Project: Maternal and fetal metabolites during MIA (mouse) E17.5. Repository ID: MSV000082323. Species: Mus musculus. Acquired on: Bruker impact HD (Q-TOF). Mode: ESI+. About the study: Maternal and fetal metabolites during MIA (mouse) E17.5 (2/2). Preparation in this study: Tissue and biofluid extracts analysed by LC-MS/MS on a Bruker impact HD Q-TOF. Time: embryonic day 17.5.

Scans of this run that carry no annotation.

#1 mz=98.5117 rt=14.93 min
abundant (> 30 %): 87.004	96.009. low abundance (≤ 10 %): 77.999	86.008	90.009	90.946	95.012.

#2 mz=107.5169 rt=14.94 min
abundant (> 30 %): 86.005	93.018. less abundant (10–30 %): 77.000	95.007	97.008	97.952.

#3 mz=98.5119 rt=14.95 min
abundant (> 30 %): 87.004	96.009. low abundance (≤ 10 %): 77.998	86.006	90.948	95.012	97.010.

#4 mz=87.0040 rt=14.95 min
abundant (> 30 %): 87.004. low abundance (≤ 10 %): 77.969	78.000	81.933	82.997	84.959.

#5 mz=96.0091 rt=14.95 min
abundant (> 30 %): 86.006	87.004	90.947	96.009. less abundant (10–30 %): 77.998. low abundance (≤ 10 %): 85.008	85.980	88.952	94.065.

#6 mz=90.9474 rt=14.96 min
abundant (> 30 %): 87.004. less abundant (10–30 %): 90.947. low abundance (≤ 10 %): 77.998	88.023.

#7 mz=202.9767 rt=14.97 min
abundant (> 30 %): 114.969	115.959	118.942	131.975	133.986	136.953	146.960	149.984	158.984	159.965	177.977	178.975. less abundant (10–30 %): 115.979	116.971	132.972	143.960	153.953	157.989	160.961	176.973	181.953	198.993.

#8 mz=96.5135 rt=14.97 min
abundant (> 30 %): 87.004. less abundant (10–30 %): 78.000	86.007	90.946	95.012. low abundance (≤ 10 %): 77.003	93.021.

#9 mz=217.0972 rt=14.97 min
abundant (> 30 %): 133.931	215.090. less abundant (10–30 %): 105.033	120.009	134.956	142.953	146.968	150.973	152.962	167.022	176.925	177.009	178.920	178.945	179.945	193.980	194.983	196.023	196.056	196.952	206.939	212.915.

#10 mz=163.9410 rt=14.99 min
abundant (> 30 %): 84.960. less abundant (10–30 %): 90.947	113.963	117.978	119.972	131.970	144.001	159.971. low abundance (≤ 10 %): 98.953	99.967	100.946	102.976	111.987	117.960	118.942	130.974	142.963	144.982	145.968	149.987	155.983	162.106.

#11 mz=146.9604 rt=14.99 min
abundant (> 30 %): 121.968	123.964. less abundant (10–30 %): 90.950	91.053	100.944	104.009	107.944	108.959	112.019	113.964	118.067	121.023	122.018	122.040	130.039	130.973	131.975	133.941	134.029	136.952	142.956	146.960.

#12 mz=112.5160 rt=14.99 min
abundant (> 30 %): 87.004	88.005	90.948	97.009	99.013	106.015. less abundant (10–30 %): 96.009	98.007	100.943	108.017	108.955. low abundance (≤ 10 %): 77.998	88.023	90.007	93.020	98.947	99.948	101.011	107.011	109.021	110.994.

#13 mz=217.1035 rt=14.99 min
abundant (> 30 %): 217.104. less abundant (10–30 %): 167.026	196.956. low abundance (≤ 10 %): 109.871	115.978	126.050	131.971	135.000	135.926	140.983	151.938	156.972	158.922	166.986	170.976	172.952	181.991	185.028	187.858	188.884	192.978	215.090.

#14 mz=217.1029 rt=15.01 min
abundant (> 30 %): 217.105. less abundant (10–30 %): 177.007	195.017. low abundance (≤ 10 %): 115.977	131.975	133.921	149.016	155.092	168.959	172.975	173.012	174.952	176.968	186.932	190.988	193.899	195.867	195.977	196.968	197.011	204.021	215.085.

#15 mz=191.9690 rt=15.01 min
abundant (> 30 %): 148.986	164.985	167.976. less abundant (10–30 %): 100.967	116.964	121.966	123.969	135.046	137.959	144.977	146.972	151.943	155.022	160.957	165.989	166.948	166.981	169.933	170.975	188.920	190.105	191.966.
